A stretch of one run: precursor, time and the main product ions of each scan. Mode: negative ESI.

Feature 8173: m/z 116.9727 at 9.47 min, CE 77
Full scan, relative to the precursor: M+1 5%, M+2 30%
strong (>30%): 73.0296 59.0141 99.9265

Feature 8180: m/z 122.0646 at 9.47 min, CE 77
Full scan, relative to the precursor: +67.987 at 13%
strong (>30%): 76.0316
medium (5-30%): 122.0645 61.9885

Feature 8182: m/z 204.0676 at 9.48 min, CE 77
strong (>30%): 122.0647 76.0317
medium (5-30%): 180.9871 99.0510 106.8783 45.9699

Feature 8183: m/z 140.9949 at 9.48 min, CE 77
strong (>30%): 59.0139

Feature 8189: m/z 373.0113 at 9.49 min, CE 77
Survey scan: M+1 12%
strong (>30%): 127.0014 59.0139 141.0176
medium (5-30%): 207.0896 178.0754

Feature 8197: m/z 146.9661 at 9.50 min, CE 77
strong (>30%): 61.9885

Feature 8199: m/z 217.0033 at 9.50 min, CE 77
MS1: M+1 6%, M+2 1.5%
strong (>30%): 59.0140
medium (5-30%): 174.9930 217.0030

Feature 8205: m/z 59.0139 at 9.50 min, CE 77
strong (>30%): 59.0139
medium (5-30%): 54.7865

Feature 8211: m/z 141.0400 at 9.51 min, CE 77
strong (>30%): 59.0139

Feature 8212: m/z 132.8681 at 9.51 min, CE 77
strong (>30%): 132.8683
medium (5-30%): 47.4074 74.4695 107.8637 71.6228

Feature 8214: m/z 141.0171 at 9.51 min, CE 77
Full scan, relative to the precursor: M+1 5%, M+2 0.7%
strong (>30%): 59.0139

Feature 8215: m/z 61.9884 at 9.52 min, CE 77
strong (>30%): 61.9885
medium (5-30%): 45.9935

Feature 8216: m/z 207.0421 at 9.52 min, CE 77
strong (>30%): 61.9885
medium (5-30%): 122.0649 76.0316
weak (<5%): 140.8223 52.9715

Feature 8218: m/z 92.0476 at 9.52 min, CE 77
strong (>30%): 92.0477
medium (5-30%): 65.0150

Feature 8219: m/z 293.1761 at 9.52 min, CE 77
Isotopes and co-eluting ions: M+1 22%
strong (>30%): 221.1547 236.1061 220.1477
medium (5-30%): 90.0462

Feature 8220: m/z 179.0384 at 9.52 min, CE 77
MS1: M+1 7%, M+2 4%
strong (>30%): 53.7851 58.9076 151.7360 109.3982 53.1338 92.5322

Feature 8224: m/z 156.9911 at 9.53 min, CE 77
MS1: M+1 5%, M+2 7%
strong (>30%): 59.0139
weak (<5%): 115.0540 47.0476

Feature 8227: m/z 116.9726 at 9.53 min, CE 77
strong (>30%): 59.0140 73.0297 99.9259

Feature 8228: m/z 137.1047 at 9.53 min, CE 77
strong (>30%): 137.1047
medium (5-30%): 94.9806 46.0019

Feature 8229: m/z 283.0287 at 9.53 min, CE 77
strong (>30%): 59.0139 201.0258
medium (5-30%): 60.9194

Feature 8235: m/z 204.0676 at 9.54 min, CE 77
strong (>30%): 122.0646 76.0315
medium (5-30%): 121.0247 201.1056

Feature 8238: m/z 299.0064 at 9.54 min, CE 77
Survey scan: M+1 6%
strong (>30%): 217.0035 59.0140 174.9927 155.1703

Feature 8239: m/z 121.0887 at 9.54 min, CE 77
strong (>30%): 121.0888
medium (5-30%): 75.8002 84.4024

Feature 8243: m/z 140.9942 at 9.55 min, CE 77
strong (>30%): 59.0140

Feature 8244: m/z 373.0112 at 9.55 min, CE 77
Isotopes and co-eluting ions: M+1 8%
strong (>30%): 59.0141 127.0014 53.9963 139.0631

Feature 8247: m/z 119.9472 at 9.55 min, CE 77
strong (>30%): 61.9885
medium (5-30%): 47.9178

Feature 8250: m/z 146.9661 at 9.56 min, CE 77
strong (>30%): 61.9885

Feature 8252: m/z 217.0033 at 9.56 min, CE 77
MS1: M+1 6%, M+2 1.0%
strong (>30%): 59.0139
medium (5-30%): 174.9929 217.0030

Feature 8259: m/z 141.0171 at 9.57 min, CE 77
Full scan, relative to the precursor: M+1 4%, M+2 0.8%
strong (>30%): 59.0140

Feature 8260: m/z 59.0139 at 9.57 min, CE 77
strong (>30%): 59.0140

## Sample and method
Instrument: Thermo Orbitrap Exploris 240
Run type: pooled QC
Sample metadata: material: Bacterial cells
Dataset: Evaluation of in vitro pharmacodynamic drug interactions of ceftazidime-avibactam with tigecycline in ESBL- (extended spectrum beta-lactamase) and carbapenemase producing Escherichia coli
